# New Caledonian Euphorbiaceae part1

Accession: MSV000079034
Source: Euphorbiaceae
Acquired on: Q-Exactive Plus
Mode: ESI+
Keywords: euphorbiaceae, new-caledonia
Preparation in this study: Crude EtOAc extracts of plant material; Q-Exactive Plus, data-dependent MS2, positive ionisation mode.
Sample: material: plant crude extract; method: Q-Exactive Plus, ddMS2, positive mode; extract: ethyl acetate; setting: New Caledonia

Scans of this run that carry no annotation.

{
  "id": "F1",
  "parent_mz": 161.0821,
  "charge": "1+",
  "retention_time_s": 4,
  "mz_values": [54.035, 68.050, 69.045, 79.030, 93.045, 95.061, 96.045, 108.056, 111.056, 119.061, 120.056, 121.064, 134.071, 161.082],
  "intensity_values": [0.06, 0.44, 0.06, 0.09, 0.69, 0.17, 0.26, 0.05, 0.09, 0.13, 0.83, 0.26, 0.19, 1.00]
}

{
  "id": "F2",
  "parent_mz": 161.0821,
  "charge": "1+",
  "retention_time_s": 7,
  "mz_values": [54.034, 68.050, 69.045, 79.029, 92.050, 93.045, 95.061, 96.044, 111.055, 119.061, 120.056, 121.064, 134.071, 161.082],
  "intensity_values": [0.19, 0.33, 0.07, 0.15, 0.08, 0.70, 0.22, 0.23, 0.08, 0.27, 0.81, 0.30, 0.18, 1.00]
}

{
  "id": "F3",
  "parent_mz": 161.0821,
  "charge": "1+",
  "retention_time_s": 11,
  "mz_values": [54.034, 67.030, 68.050, 79.029, 92.050, 93.045, 95.061, 96.045, 111.056, 119.061, 120.056, 121.064, 134.071, 161.082],
  "intensity_values": [0.06, 0.09, 0.32, 0.06, 0.08, 0.58, 0.17, 0.25, 0.07, 0.18, 0.82, 0.26, 0.19, 1.00]
}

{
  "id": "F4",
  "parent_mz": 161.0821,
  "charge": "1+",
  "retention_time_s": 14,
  "mz_values": [54.034, 68.050, 69.045, 79.029, 92.049, 93.045, 95.061, 96.045, 111.055, 119.061, 120.056, 121.064, 134.071, 161.082],
  "intensity_values": [0.10, 0.44, 0.05, 0.06, 0.06, 0.61, 0.18, 0.24, 0.07, 0.24, 0.93, 0.25, 0.22, 1.00]
}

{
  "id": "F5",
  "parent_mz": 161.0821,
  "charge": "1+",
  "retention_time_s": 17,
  "mz_values": [54.034, 68.050, 69.045, 79.029, 92.050, 93.045, 95.061, 96.045, 111.055, 119.060, 120.056, 121.064, 134.071, 161.082],
  "intensity_values": [0.13, 0.45, 0.06, 0.06, 0.06, 0.64, 0.18, 0.24, 0.13, 0.11, 0.75, 0.33, 0.17, 1.00]
}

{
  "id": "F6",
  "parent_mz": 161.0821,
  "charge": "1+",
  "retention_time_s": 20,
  "mz_values": [54.034, 68.050, 79.030, 93.045, 95.061, 96.045, 107.061, 108.056, 111.056, 119.061, 120.056, 121.063, 134.072, 161.082],
  "intensity_values": [0.07, 0.45, 0.19, 0.62, 0.18, 0.23, 0.06, 0.10, 0.07, 0.24, 0.95, 0.25, 0.19, 1.00]
}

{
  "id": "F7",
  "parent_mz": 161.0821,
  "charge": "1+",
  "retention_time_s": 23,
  "mz_values": [54.034, 68.050, 79.030, 92.050, 93.045, 95.061, 96.045, 119.060, 120.056, 121.063, 134.071, 161.082],
  "intensity_values": [0.09, 0.37, 0.07, 0.12, 0.63, 0.07, 0.27, 0.25, 0.73, 0.26, 0.10, 1.00]
}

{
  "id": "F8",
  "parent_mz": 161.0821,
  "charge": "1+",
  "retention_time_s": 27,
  "mz_values": [54.034, 68.050, 69.045, 79.030, 92.050, 93.045, 95.061, 96.045, 111.056, 119.061, 120.056, 121.064, 134.071, 161.082],
  "intensity_values": [0.08, 0.40, 0.07, 0.07, 0.05, 0.59, 0.16, 0.23, 0.06, 0.23, 0.71, 0.22, 0.20, 1.00]
}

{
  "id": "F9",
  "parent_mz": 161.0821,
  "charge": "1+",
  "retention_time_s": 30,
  "mz_values": [54.034, 68.050, 79.030, 92.050, 93.045, 95.061, 96.045, 107.061, 111.055, 119.060, 120.056, 121.063, 134.071, 161.082],
  "intensity_values": [0.10, 0.40, 0.05, 0.05, 0.63, 0.25, 0.21, 0.06, 0.06, 0.18, 0.89, 0.27, 0.16, 1.00]
}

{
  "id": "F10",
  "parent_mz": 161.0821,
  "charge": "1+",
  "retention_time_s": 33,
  "mz_values": [54.034, 67.030, 68.050, 79.029, 92.050, 93.045, 95.061, 96.045, 111.056, 119.061, 120.056, 121.064, 134.071, 161.082],
  "intensity_values": [0.13, 0.07, 0.36, 0.05, 0.05, 0.57, 0.18, 0.21, 0.05, 0.20, 0.75, 0.28, 0.15, 1.00]
}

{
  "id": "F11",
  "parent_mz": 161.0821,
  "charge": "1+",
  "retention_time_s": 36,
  "mz_values": [54.035, 68.050, 79.030, 92.050, 93.045, 95.061, 96.045, 107.060, 108.056, 119.060, 120.056, 121.064, 134.071, 161.082],
  "intensity_values": [0.08, 0.45, 0.17, 0.16, 0.67, 0.22, 0.33, 0.06, 0.05, 0.18, 0.87, 0.31, 0.29, 1.00]
}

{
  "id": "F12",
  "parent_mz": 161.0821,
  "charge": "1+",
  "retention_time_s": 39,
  "mz_values": [54.034, 65.074, 65.078, 68.050, 69.045, 79.029, 93.045, 95.061, 96.045, 119.060, 120.056, 121.064, 134.071, 161.082],
  "intensity_values": [0.16, 0.07, 0.08, 0.35, 0.05, 0.10, 0.61, 0.22, 0.17, 0.15, 0.73, 0.25, 0.16, 1.00]
}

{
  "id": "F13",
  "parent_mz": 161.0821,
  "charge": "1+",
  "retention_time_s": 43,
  "mz_values": [54.035, 68.050, 69.045, 79.030, 93.045, 95.061, 96.045, 108.055, 119.060, 120.056, 121.064, 134.071, 144.156, 161.082],
  "intensity_values": [0.05, 0.30, 0.05, 0.16, 0.57, 0.10, 0.25, 0.05, 0.09, 0.79, 0.19, 0.17, 0.05, 1.00]
}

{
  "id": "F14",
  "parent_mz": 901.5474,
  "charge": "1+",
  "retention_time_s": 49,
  "mz_values": [69.070, 499.212, 517.223, 518.228, 527.210, 529.223, 535.237, 545.218, 546.221, 555.200, 562.218, 573.212, 574.213, 605.239],
  "intensity_values": [0.06, 0.22, 0.24, 0.07, 0.06, 0.23, 0.06, 1.00, 0.23, 0.07, 0.05, 0.24, 0.05, 0.14]
}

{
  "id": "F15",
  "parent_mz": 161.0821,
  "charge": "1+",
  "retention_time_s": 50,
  "mz_values": [55.935, 61.011, 70.942, 71.930, 72.938, 78.931, 88.953, 90.948, 111.968, 113.964, 116.972, 119.957, 129.979, 137.967],
  "intensity_values": [0.04, 0.05, 0.24, 0.05, 0.08, 0.09, 0.10, 0.04, 1.00, 0.10, 0.09, 0.22, 0.32, 0.06]
}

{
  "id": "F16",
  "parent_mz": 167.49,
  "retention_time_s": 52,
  "mz_values": [61.011, 62.991, 71.930, 72.938, 78.014, 79.022, 90.948, 116.909, 117.960, 134.920, 134.956, 150.951, 152.930, 157.011],
  "intensity_values": [0.24, 0.16, 0.11, 0.09, 0.30, 0.58, 0.18, 0.18, 0.09, 1.00, 0.09, 0.20, 0.36, 0.25]
}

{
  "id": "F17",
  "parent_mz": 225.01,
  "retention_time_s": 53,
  "mz_values": [55.935, 61.011, 62.019, 64.015, 71.930, 72.938, 90.948, 137.012, 146.996, 150.951, 155.022, 165.007, 166.007, 183.017],
  "intensity_values": [0.12, 0.26, 1.00, 0.11, 0.16, 0.10, 0.13, 0.22, 0.09, 0.08, 0.10, 0.74, 0.10, 0.10]
}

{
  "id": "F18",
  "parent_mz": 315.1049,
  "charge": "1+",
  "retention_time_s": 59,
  "mz_values": [153.018, 219.870, 244.895, 315.105],
  "intensity_values": [0.25, 0.02, 0.01, 1.00]
}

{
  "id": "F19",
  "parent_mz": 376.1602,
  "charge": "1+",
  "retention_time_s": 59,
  "mz_values": [64.915, 85.029, 97.029, 119.049, 127.039, 135.044, 137.060, 145.050, 147.044, 149.059, 151.075, 167.070, 179.070, 225.886],
  "intensity_values": [0.17, 0.40, 0.13, 0.23, 0.10, 0.17, 0.25, 0.08, 1.00, 0.19, 0.09, 0.44, 0.55, 0.08]
}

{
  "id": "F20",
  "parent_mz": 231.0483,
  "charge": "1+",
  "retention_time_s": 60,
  "mz_values": [61.011, 84.972, 85.980, 114.091, 131.118, 148.970, 213.160, 231.048],
  "intensity_values": [0.03, 0.03, 1.00, 0.33, 0.06, 0.06, 0.04, 0.21]
}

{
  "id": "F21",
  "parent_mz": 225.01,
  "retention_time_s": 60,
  "mz_values": [55.935, 61.011, 62.019, 64.015, 64.089, 71.930, 72.938, 90.948, 137.012, 146.996, 155.022, 165.007, 166.008, 183.017],
  "intensity_values": [0.12, 0.14, 1.00, 0.09, 0.10, 0.15, 0.08, 0.11, 0.23, 0.13, 0.12, 0.99, 0.12, 0.15]
}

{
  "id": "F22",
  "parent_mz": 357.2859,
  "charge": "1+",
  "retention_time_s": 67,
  "mz_values": [96.081, 113.107, 114.091, 131.118, 209.165, 226.192, 227.175, 228.178, 244.202, 322.248, 339.274, 340.259, 341.263, 357.286],
  "intensity_values": [0.15, 0.06, 0.91, 0.27, 0.27, 0.10, 1.00, 0.10, 0.57, 0.09, 0.12, 0.31, 0.07, 0.44]
}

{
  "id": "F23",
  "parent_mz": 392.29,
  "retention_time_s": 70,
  "mz_values": [57.071, 71.086, 149.023, 150.027],
  "intensity_values": [0.13, 0.12, 1.00, 0.17]
}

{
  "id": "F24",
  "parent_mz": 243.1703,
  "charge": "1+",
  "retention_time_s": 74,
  "mz_values": [84.960, 85.065, 113.060, 114.091, 115.095, 131.118, 208.133],
  "intensity_values": [0.03, 0.39, 0.30, 1.00, 0.06, 0.13, 0.03]
}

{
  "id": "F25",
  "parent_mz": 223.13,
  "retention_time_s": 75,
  "mz_values": [55.935, 61.011, 62.019, 71.930, 72.938, 90.948, 118.925, 150.951, 151.959, 155.974, 159.117, 177.127, 178.946, 223.133],
  "intensity_values": [0.08, 0.08, 1.00, 0.15, 0.07, 0.10, 0.06, 0.06, 0.06, 0.06, 0.06, 0.05, 0.05, 0.05]
}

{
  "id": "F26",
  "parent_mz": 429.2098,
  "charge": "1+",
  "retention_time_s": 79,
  "mz_values": [126.009, 131.938, 375.410, 429.210],
  "intensity_values": [0.02, 0.02, 0.02, 1.00]
}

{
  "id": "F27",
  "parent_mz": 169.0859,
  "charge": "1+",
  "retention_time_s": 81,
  "mz_values": [61.011, 85.029, 109.028, 109.065, 125.060, 126.063, 136.916, 141.055, 150.951, 151.075, 159.007, 169.086],
  "intensity_values": [0.08, 0.02, 0.03, 0.02, 1.00, 0.07, 0.02, 0.06, 0.05, 0.11, 0.03, 0.85]
}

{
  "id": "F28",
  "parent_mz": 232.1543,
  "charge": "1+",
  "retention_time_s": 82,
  "mz_values": [55.055, 69.070, 83.049, 96.081, 101.060, 114.091, 115.076, 115.095, 132.102, 214.143, 215.146],
  "intensity_values": [0.04, 0.04, 0.03, 0.05, 0.05, 1.00, 0.04, 0.05, 0.18, 0.26, 0.03]
}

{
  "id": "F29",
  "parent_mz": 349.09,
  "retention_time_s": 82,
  "mz_values": [158.030, 176.826, 185.042, 187.037, 276.704, 349.091],
  "intensity_values": [0.06, 0.07, 1.00, 0.33, 0.06, 0.14]
}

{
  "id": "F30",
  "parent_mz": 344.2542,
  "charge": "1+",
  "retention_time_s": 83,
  "mz_values": [55.055, 89.060, 96.081, 114.091, 115.095, 131.118, 133.086, 214.142, 227.175, 228.159, 228.180, 244.202, 326.243, 327.225],
  "intensity_values": [0.02, 0.16, 0.07, 1.00, 0.05, 0.17, 0.05, 0.04, 0.34, 0.11, 0.03, 0.14, 0.16, 0.12]
}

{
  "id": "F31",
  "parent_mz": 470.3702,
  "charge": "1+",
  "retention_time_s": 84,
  "mz_values": [64.029, 96.081, 114.091, 131.118, 209.165, 226.191, 227.175, 244.202, 322.249, 340.259, 357.286, 452.359, 453.343, 470.370],
  "intensity_values": [0.20, 0.20, 0.97, 0.22, 0.44, 0.18, 1.00, 0.50, 0.39, 0.49, 0.55, 0.20, 0.29, 0.53]
}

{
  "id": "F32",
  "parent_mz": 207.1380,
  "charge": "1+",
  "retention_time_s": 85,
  "mz_values": [105.070, 107.086, 109.101, 119.086, 133.101, 147.080, 147.117, 149.096, 159.117, 161.132, 171.116, 177.127, 189.127, 207.138],
  "intensity_values": [0.27, 0.34, 0.22, 0.63, 0.19, 0.20, 1.00, 0.18, 0.62, 0.74, 0.21, 0.19, 0.47, 0.98]
}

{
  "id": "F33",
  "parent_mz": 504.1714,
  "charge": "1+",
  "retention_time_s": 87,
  "mz_values": [64.009, 85.029, 147.044, 161.059, 185.060, 189.054, 191.034, 199.075, 201.054, 215.071, 229.050, 243.065, 261.076, 265.071],
  "intensity_values": [0.15, 0.32, 0.13, 0.34, 0.08, 1.00, 0.14, 0.14, 0.39, 0.08, 0.09, 0.15, 0.17, 0.11]
}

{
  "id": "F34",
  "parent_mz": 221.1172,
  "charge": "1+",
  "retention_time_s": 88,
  "mz_values": [64.026, 105.070, 107.086, 119.086, 121.065, 133.101, 147.117, 157.101, 159.117, 161.096, 175.112, 176.115, 203.106, 221.117],
  "intensity_values": [0.11, 0.11, 0.15, 0.19, 0.47, 0.20, 0.79, 0.09, 0.12, 0.09, 1.00, 0.11, 0.14, 0.32]
}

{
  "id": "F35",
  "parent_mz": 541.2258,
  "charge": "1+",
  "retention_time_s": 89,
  "mz_values": [61.041, 140.068, 174.968, 216.980, 234.990, 272.175, 317.084, 392.264, 409.183, 410.185, 527.000, 541.225],
  "intensity_values": [0.01, 0.01, 0.01, 0.01, 0.01, 0.01, 0.01, 0.01, 0.14, 0.01, 0.01, 1.00]
}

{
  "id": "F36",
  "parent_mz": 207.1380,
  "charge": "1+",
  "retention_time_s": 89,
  "mz_values": [105.070, 107.086, 119.086, 123.081, 133.101, 147.081, 147.117, 149.096, 159.117, 161.132, 171.116, 184.969, 189.127, 207.138],
  "intensity_values": [0.32, 0.46, 0.70, 0.25, 0.25, 0.23, 0.99, 0.19, 0.52, 0.79, 0.20, 0.43, 0.44, 1.00]
}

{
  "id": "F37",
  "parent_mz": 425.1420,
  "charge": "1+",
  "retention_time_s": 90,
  "mz_values": [50.013, 64.024, 64.028, 196.969, 203.052, 293.099, 400.972],
  "intensity_values": [0.13, 0.92, 1.00, 0.18, 0.16, 0.30, 0.13]
}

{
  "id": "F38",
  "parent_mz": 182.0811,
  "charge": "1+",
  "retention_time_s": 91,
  "mz_values": [79.055, 81.070, 108.081, 109.065, 125.060, 126.055, 126.091, 136.076, 137.079, 154.086, 155.975, 164.070, 165.074, 182.081],
  "intensity_values": [0.08, 0.19, 0.40, 0.06, 0.35, 0.30, 0.24, 0.90, 0.07, 0.33, 0.09, 1.00, 0.07, 0.88]
}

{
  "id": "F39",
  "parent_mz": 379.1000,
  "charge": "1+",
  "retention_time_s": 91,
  "mz_values": [147.044, 185.042, 217.048, 379.099],
  "intensity_values": [0.10, 1.00, 0.13, 0.14]
}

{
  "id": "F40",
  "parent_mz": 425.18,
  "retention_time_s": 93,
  "mz_values": [64.039, 91.054, 150.971, 157.965, 174.969, 186.968, 218.000, 293.100],
  "intensity_values": [0.50, 0.17, 0.03, 0.05, 1.00, 0.14, 0.04, 0.23]
}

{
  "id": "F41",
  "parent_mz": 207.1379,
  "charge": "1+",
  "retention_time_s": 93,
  "mz_values": [85.029, 105.070, 107.086, 109.101, 119.086, 123.117, 133.101, 147.080, 147.117, 149.096, 159.117, 161.132, 189.127, 207.138],
  "intensity_values": [1.00, 0.28, 0.30, 0.34, 0.52, 0.84, 0.20, 0.19, 0.86, 0.24, 0.47, 0.55, 0.48, 0.94]
}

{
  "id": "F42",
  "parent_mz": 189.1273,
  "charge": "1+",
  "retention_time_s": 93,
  "mz_values": [105.070, 119.086, 131.086, 133.101, 145.101, 147.080, 147.117, 156.093, 159.117, 161.132, 171.117, 172.120, 174.104, 189.127],
  "intensity_values": [0.08, 0.21, 0.07, 0.06, 0.20, 0.13, 0.30, 0.31, 0.15, 0.09, 0.72, 0.08, 0.09, 1.00]
}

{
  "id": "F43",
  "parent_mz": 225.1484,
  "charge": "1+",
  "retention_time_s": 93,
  "mz_values": [55.055, 85.029, 105.070, 107.086, 109.101, 119.086, 121.101, 123.081, 123.117, 135.080, 147.080, 147.117, 159.117, 161.132],
  "intensity_values": [0.25, 0.96, 0.27, 0.53, 0.23, 0.76, 0.22, 1.00, 0.74, 0.20, 0.20, 0.61, 0.40, 0.41]
}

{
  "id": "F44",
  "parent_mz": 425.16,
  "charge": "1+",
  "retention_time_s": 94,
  "mz_values": [174.968, 219.018, 259.959, 263.094, 293.099, 403.952],
  "intensity_values": [1.00, 0.84, 0.20, 0.27, 0.29, 0.21]
}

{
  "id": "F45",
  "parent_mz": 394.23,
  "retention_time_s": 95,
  "mz_values": [64.029, 150.027, 164.079, 167.070, 168.074, 175.018, 188.794, 196.105, 213.114, 258.884, 266.184, 267.188, 377.209, 394.232],
  "intensity_values": [0.10, 0.01, 0.01, 0.02, 0.01, 0.01, 0.01, 0.01, 0.01, 0.01, 0.27, 0.02, 0.01, 1.00]
}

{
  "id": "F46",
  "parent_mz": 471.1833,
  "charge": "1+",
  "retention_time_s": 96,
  "mz_values": [112.013, 113.021, 185.042, 203.053, 219.018, 234.086, 235.092, 237.029, 259.078, 277.105, 425.148, 440.166, 441.171, 471.184],
  "intensity_values": [0.06, 0.12, 0.17, 0.06, 0.11, 0.92, 0.14, 0.11, 0.20, 0.04, 0.05, 0.06, 0.20, 1.00]
}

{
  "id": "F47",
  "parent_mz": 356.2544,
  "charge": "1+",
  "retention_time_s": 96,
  "mz_values": [63.976, 85.065, 96.081, 113.060, 113.108, 114.091, 115.095, 131.118, 190.123, 207.149, 208.133, 227.175, 228.159, 244.201],
  "intensity_values": [0.03, 0.12, 0.08, 0.10, 0.03, 1.00, 0.04, 0.12, 0.05, 0.02, 0.20, 0.14, 0.02, 0.05]
}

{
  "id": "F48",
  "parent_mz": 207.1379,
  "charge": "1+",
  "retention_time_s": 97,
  "mz_values": [85.029, 91.055, 105.070, 107.086, 119.049, 119.086, 147.044, 147.080, 147.117, 159.117, 161.132, 175.039, 189.127, 207.138],
  "intensity_values": [0.36, 0.28, 0.31, 0.33, 0.65, 0.64, 0.56, 0.28, 0.96, 0.59, 0.66, 0.53, 0.51, 1.00]
}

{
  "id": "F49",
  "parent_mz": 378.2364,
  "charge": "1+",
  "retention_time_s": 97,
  "mz_values": [59.019, 100.855, 309.090, 310.837, 378.236],
  "intensity_values": [0.01, 0.01, 0.01, 0.01, 1.00]
}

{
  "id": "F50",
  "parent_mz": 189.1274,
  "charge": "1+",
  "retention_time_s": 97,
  "mz_values": [105.070, 119.086, 131.085, 133.101, 144.947, 145.101, 147.080, 147.117, 156.093, 159.117, 161.132, 171.117, 174.104, 189.127],
  "intensity_values": [0.11, 0.21, 0.10, 0.07, 0.11, 0.15, 0.17, 0.30, 0.24, 0.09, 0.14, 0.51, 0.10, 1.00]
}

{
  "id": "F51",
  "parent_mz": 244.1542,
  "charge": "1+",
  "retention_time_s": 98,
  "mz_values": [63.915, 85.065, 86.069, 113.060, 114.091, 115.095, 132.102],
  "intensity_values": [0.04, 0.80, 0.03, 0.48, 1.00, 0.05, 0.19]
}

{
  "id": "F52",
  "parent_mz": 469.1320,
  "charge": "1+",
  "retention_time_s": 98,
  "mz_values": [175.036, 185.043, 229.068, 317.084, 318.088, 337.090, 437.104, 469.131],
  "intensity_values": [0.08, 0.07, 0.12, 1.00, 0.10, 0.13, 0.03, 0.83]
}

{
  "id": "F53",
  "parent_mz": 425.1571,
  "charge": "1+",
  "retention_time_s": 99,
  "mz_values": [61.981, 98.976, 203.053, 263.096, 323.117, 359.809],
  "intensity_values": [0.51, 1.00, 0.66, 0.85, 0.80, 0.62]
}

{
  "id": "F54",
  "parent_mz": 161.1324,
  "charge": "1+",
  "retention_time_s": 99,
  "mz_values": [55.055, 63.993, 69.070, 105.070, 119.086, 120.089, 121.101, 133.101, 161.132],
  "intensity_values": [0.06, 0.02, 0.04, 0.13, 1.00, 0.08, 0.04, 0.21, 0.44]
}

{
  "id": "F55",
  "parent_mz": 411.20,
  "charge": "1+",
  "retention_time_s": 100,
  "mz_values": [159.023, 163.019, 187.018, 203.053, 411.198],
  "intensity_values": [0.01, 0.01, 0.01, 0.01, 1.00]
}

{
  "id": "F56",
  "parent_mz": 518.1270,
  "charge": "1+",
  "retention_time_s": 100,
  "mz_values": [149.096, 150.951, 191.954, 192.959, 204.962, 209.965, 215.971, 217.969, 262.065, 263.035, 281.047, 293.984, 314.081, 320.072],
  "intensity_values": [0.05, 0.05, 1.00, 0.06, 0.13, 0.22, 0.06, 0.07, 0.05, 0.11, 0.10, 0.05, 0.08, 0.09]
}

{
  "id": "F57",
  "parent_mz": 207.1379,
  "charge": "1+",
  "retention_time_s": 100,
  "mz_values": [67.055, 85.065, 95.086, 105.070, 107.086, 119.086, 121.101, 123.080, 147.117, 149.096, 161.132, 165.128, 189.127, 207.138],
  "intensity_values": [0.14, 0.13, 1.00, 0.12, 0.18, 0.27, 0.17, 0.97, 0.16, 0.34, 0.30, 0.11, 0.23, 0.26]
}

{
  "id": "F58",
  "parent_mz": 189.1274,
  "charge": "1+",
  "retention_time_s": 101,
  "mz_values": [105.070, 119.086, 131.085, 133.101, 145.101, 147.080, 147.117, 156.093, 159.117, 161.096, 161.133, 171.117, 174.104, 189.127],
  "intensity_values": [0.07, 0.22, 0.08, 0.07, 0.08, 0.14, 0.23, 0.17, 0.06, 0.06, 0.17, 0.42, 0.15, 1.00]
}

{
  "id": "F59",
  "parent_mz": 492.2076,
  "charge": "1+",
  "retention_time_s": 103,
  "mz_values": [57.034, 61.029, 69.034, 73.029, 85.029, 87.044, 89.060, 97.029, 115.039, 121.028, 127.039, 153.054, 160.159, 379.268],
  "intensity_values": [0.32, 0.08, 0.27, 0.82, 0.49, 0.26, 0.06, 0.57, 0.40, 0.33, 0.08, 1.00, 0.05, 0.44]
}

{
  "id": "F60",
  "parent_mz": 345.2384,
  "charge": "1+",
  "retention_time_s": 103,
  "mz_values": [63.925, 69.070, 96.081, 114.092, 115.076, 115.095, 132.102, 137.060, 227.175, 228.159, 229.163, 245.186, 327.228, 328.231],
  "intensity_values": [0.06, 0.04, 0.06, 1.00, 0.03, 0.05, 0.15, 0.05, 0.08, 0.53, 0.05, 0.16, 0.20, 0.03]
}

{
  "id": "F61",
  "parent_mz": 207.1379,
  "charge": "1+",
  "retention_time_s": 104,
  "mz_values": [95.086, 105.070, 107.086, 119.049, 119.086, 121.101, 123.081, 123.117, 147.044, 147.117, 149.096, 161.132, 189.127, 207.138],
  "intensity_values": [1.00, 0.21, 0.35, 0.19, 0.45, 0.26, 0.88, 0.18, 0.18, 0.46, 0.52, 0.47, 0.41, 0.48]
}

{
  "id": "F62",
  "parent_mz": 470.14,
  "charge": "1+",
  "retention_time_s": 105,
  "mz_values": [73.029, 105.070, 114.091, 175.036, 185.041, 229.068, 234.989, 317.084, 318.088, 319.088, 337.088, 338.092, 339.053, 470.134],
  "intensity_values": [0.04, 0.04, 0.06, 0.14, 0.06, 0.11, 0.11, 1.00, 0.34, 0.03, 0.15, 0.04, 0.05, 0.50]
}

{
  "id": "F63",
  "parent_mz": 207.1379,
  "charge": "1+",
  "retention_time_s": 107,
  "mz_values": [95.086, 105.070, 107.086, 109.101, 119.086, 123.080, 133.101, 147.080, 147.117, 159.117, 161.132, 177.127, 189.127, 207.138],
  "intensity_values": [0.21, 0.27, 0.35, 0.18, 0.62, 0.21, 0.21, 0.20, 1.00, 0.57, 0.74, 0.17, 0.50, 1.00]
}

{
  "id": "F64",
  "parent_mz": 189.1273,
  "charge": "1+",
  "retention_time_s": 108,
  "mz_values": [63.900, 91.054, 105.070, 119.086, 131.085, 132.089, 145.101, 147.080, 147.117, 148.120, 156.094, 171.116, 174.104, 189.127],
  "intensity_values": [0.04, 0.02, 0.04, 0.08, 1.00, 0.08, 0.06, 0.07, 0.36, 0.03, 0.03, 0.06, 0.02, 0.25]
}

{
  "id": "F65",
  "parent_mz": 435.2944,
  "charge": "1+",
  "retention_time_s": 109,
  "mz_values": [64.072, 64.075, 85.029, 147.044, 149.023, 165.018, 183.029, 195.029, 219.029, 231.029, 249.039, 261.039, 285.076, 435.294],
  "intensity_values": [0.09, 0.03, 0.04, 0.02, 0.04, 0.04, 0.02, 0.17, 0.09, 0.06, 0.02, 0.04, 0.04, 1.00]
}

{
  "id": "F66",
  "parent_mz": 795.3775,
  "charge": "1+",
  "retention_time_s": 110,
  "mz_values": [64.990, 125.917, 271.929, 343.263, 409.183, 410.186, 569.648],
  "intensity_values": [0.17, 0.03, 0.02, 0.03, 1.00, 0.12, 0.03]
}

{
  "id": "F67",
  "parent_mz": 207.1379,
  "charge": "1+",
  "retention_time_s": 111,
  "mz_values": [85.029, 95.086, 105.070, 107.086, 109.065, 119.086, 121.101, 123.081, 147.117, 149.096, 161.132, 184.969, 189.127, 207.138],
  "intensity_values": [0.88, 0.38, 0.32, 1.00, 0.42, 0.57, 0.40, 0.55, 0.71, 0.69, 0.46, 0.35, 0.54, 0.65]
}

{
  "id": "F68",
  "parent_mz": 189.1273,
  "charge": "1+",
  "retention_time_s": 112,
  "mz_values": [63.981, 63.985, 105.070, 119.086, 131.085, 132.089, 145.101, 147.081, 147.117, 156.093, 161.132, 171.117, 174.103, 189.127],
  "intensity_values": [0.05, 0.07, 0.06, 0.12, 1.00, 0.08, 0.12, 0.12, 0.41, 0.13, 0.06, 0.27, 0.05, 0.53]
}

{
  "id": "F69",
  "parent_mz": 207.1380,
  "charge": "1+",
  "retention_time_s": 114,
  "mz_values": [69.034, 85.029, 95.086, 107.086, 109.101, 119.086, 121.101, 123.080, 123.117, 147.117, 149.096, 161.132, 189.127, 207.138],
  "intensity_values": [0.29, 1.00, 0.30, 0.45, 0.26, 0.37, 0.26, 0.32, 0.76, 0.41, 0.43, 0.41, 0.38, 0.80]
}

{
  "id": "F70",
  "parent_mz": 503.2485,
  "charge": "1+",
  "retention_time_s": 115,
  "mz_values": [89.060, 97.029, 99.044, 107.086, 109.101, 119.086, 123.081, 137.096, 147.117, 159.117, 161.132, 177.127, 189.127, 207.138],
  "intensity_values": [1.00, 0.12, 0.09, 0.15, 0.13, 0.25, 0.49, 0.29, 0.41, 0.31, 0.32, 0.15, 0.23, 0.50]
}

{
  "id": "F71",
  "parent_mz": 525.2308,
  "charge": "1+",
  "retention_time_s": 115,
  "mz_values": [65.085, 247.130, 275.126, 289.141, 383.005, 391.173, 392.178, 409.183, 410.186, 435.200, 481.206, 525.229],
  "intensity_values": [0.02, 0.01, 0.03, 0.01, 0.01, 0.03, 0.01, 0.20, 0.03, 0.01, 0.01, 1.00]
}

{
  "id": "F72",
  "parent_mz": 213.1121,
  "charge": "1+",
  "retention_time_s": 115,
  "mz_values": [88.076, 103.055, 105.070, 107.049, 108.052, 131.049, 135.080, 153.055, 163.075, 164.079, 167.070, 168.076, 180.077, 195.102],
  "intensity_values": [0.07, 0.04, 0.03, 0.48, 0.03, 0.03, 0.18, 0.03, 0.27, 0.02, 1.00, 0.12, 0.04, 0.10]
}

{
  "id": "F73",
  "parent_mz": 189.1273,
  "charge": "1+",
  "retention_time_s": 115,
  "mz_values": [69.034, 119.086, 131.085, 133.101, 145.101, 147.080, 147.117, 156.093, 159.117, 161.132, 171.117, 172.119, 174.104, 189.127],
  "intensity_values": [0.06, 0.15, 0.12, 0.05, 0.18, 0.10, 0.28, 0.27, 0.13, 0.06, 0.68, 0.06, 0.12, 1.00]
}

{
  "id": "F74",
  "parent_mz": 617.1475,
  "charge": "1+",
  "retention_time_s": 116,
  "mz_values": [82.973, 88.884, 309.037, 310.040, 331.099, 341.063, 402.061, 408.061, 471.087, 617.147],
  "intensity_values": [0.04, 0.04, 1.00, 0.09, 0.97, 0.05, 0.05, 0.06, 0.06, 0.98]
}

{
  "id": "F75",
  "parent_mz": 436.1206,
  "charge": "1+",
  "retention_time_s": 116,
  "mz_values": [283.060, 284.063, 285.066, 286.070, 313.070, 314.074, 315.076, 316.079, 325.098, 339.076, 351.078, 369.087, 381.086, 399.098],
  "intensity_values": [0.32, 0.38, 0.77, 0.14, 0.30, 0.42, 1.00, 0.17, 0.27, 0.36, 0.13, 0.14, 0.19, 0.31]
}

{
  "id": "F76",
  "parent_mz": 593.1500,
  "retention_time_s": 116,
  "mz_values": [57.034, 71.050, 75.044, 85.029, 129.055, 257.044, 258.047, 285.039, 286.047, 287.055],
  "intensity_values": [0.11, 0.80, 0.04, 0.88, 0.08, 1.00, 0.09, 0.12, 0.59, 0.38]
}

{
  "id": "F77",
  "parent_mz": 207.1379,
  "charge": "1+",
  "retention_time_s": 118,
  "mz_values": [67.055, 85.065, 95.086, 107.086, 119.086, 121.101, 123.081, 123.117, 147.117, 149.096, 161.132, 165.127, 189.127, 207.138],
  "intensity_values": [0.13, 0.13, 1.00, 0.19, 0.28, 0.16, 0.90, 0.10, 0.17, 0.36, 0.30, 0.14, 0.21, 0.28]
}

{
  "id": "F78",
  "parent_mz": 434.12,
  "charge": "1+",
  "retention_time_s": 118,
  "mz_values": [283.060, 284.064, 313.070, 314.074, 323.091, 324.094, 337.071, 338.074, 343.081, 351.086, 367.081, 379.081, 397.091, 398.095],
  "intensity_values": [0.76, 0.31, 1.00, 0.40, 0.23, 0.10, 0.28, 0.16, 0.09, 0.11, 0.12, 0.14, 0.20, 0.13]
}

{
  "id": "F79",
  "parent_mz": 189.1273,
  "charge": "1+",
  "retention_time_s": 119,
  "mz_values": [69.034, 105.070, 119.086, 131.085, 133.101, 145.101, 147.080, 147.117, 156.093, 161.096, 161.132, 171.117, 174.104, 189.127],
  "intensity_values": [0.08, 0.10, 0.28, 0.11, 0.09, 0.06, 0.19, 0.21, 0.09, 0.07, 0.23, 0.19, 0.21, 1.00]
}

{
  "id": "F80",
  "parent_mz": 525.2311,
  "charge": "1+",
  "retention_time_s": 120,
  "mz_values": [114.091, 153.018, 209.164, 226.191, 227.175, 228.159, 244.202, 319.100, 340.260, 341.241, 357.286, 391.174, 409.184, 525.230],
  "intensity_values": [0.72, 0.06, 0.06, 0.05, 0.16, 0.15, 0.07, 0.12, 0.05, 0.06, 0.05, 0.07, 0.11, 1.00]
}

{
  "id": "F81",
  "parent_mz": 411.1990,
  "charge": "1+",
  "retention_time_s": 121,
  "mz_values": [59.999, 61.988, 64.066, 114.092, 114.949, 180.115, 397.111, 411.198],
  "intensity_values": [0.01, 0.01, 0.01, 0.02, 0.01, 0.01, 0.01, 1.00]
}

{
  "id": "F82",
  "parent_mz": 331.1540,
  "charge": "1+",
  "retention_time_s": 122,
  "mz_values": [111.044, 137.060, 149.060, 151.075, 161.060, 163.075, 189.091, 195.080, 225.089, 227.106, 253.086, 253.122, 255.101, 285.112],
  "intensity_values": [0.11, 1.00, 0.20, 0.99, 0.11, 0.23, 0.24, 0.18, 0.17, 0.64, 0.23, 0.23, 0.26, 0.11]
}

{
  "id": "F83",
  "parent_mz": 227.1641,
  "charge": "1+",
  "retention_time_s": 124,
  "mz_values": [71.050, 93.070, 95.049, 95.086, 97.065, 99.044, 99.081, 107.086, 109.065, 121.101, 127.075, 133.101, 153.091, 173.132],
  "intensity_values": [0.16, 0.13, 1.00, 0.11, 0.16, 0.18, 0.17, 0.15, 0.11, 0.13, 0.13, 0.29, 0.32, 0.12]
}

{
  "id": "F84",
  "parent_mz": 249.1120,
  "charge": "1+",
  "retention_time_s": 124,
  "mz_values": [119.086, 129.070, 131.085, 147.117, 157.065, 159.080, 161.096, 171.080, 187.075, 189.091, 204.078, 216.078, 231.101, 249.112],
  "intensity_values": [0.10, 0.22, 0.33, 0.21, 0.17, 0.76, 0.23, 0.16, 0.53, 0.29, 0.36, 0.14, 0.20, 1.00]
}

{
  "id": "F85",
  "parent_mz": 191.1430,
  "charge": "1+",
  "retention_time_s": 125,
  "mz_values": [61.011, 93.070, 95.086, 107.086, 109.065, 109.101, 121.101, 131.085, 133.101, 135.080, 135.117, 149.132, 173.132, 191.143],
  "intensity_values": [0.23, 0.16, 0.23, 0.27, 0.18, 0.72, 0.25, 0.36, 0.44, 0.63, 0.18, 0.15, 0.49, 1.00]
}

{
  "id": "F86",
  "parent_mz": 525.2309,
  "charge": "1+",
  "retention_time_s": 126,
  "mz_values": [114.091, 157.047, 169.047, 259.079, 295.059, 317.085, 319.099, 320.103, 325.069, 335.095, 391.172, 392.177, 409.182, 525.230],
  "intensity_values": [0.02, 0.04, 0.01, 0.02, 0.01, 0.02, 0.15, 0.02, 0.01, 0.06, 0.08, 0.01, 0.06, 1.00]
}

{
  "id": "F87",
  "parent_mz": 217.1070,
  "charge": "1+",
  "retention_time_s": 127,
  "mz_values": [55.055, 83.050, 85.065, 87.044, 89.024, 89.060, 101.060, 111.044, 127.075, 129.055, 155.070, 156.073, 173.081, 217.107],
  "intensity_values": [0.09, 0.16, 0.04, 0.04, 0.04, 0.08, 0.14, 0.62, 0.08, 0.08, 1.00, 0.06, 0.40, 0.21]
}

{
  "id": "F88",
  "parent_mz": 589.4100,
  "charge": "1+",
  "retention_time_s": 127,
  "mz_values": [63.764, 63.768, 589.412],
  "intensity_values": [0.02, 0.01, 1.00]
}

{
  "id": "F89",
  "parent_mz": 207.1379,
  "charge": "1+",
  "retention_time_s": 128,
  "mz_values": [85.029, 95.086, 107.086, 119.049, 119.086, 123.080, 123.117, 147.044, 147.117, 149.096, 161.132, 175.039, 189.127, 207.138],
  "intensity_values": [1.00, 0.26, 0.49, 0.22, 0.19, 0.31, 0.17, 0.20, 0.21, 0.58, 0.15, 0.17, 0.28, 0.40]
}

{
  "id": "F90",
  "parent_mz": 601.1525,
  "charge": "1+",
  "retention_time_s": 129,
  "mz_values": [101.932, 103.124, 127.831, 153.098, 167.803, 293.042, 294.045, 329.048, 331.100, 332.106, 347.684, 359.992, 455.093, 601.153],
  "intensity_values": [0.02, 0.02, 0.02, 0.02, 0.02, 1.00, 0.10, 0.03, 0.78, 0.07, 0.02, 0.04, 0.12, 0.89]
}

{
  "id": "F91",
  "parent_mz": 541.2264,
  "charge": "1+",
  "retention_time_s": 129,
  "mz_values": [153.018, 247.131, 317.085, 335.095, 409.182, 409.231, 410.188, 417.138, 541.225],
  "intensity_values": [0.01, 0.02, 0.01, 0.09, 0.10, 0.01, 0.01, 0.01, 1.00]
}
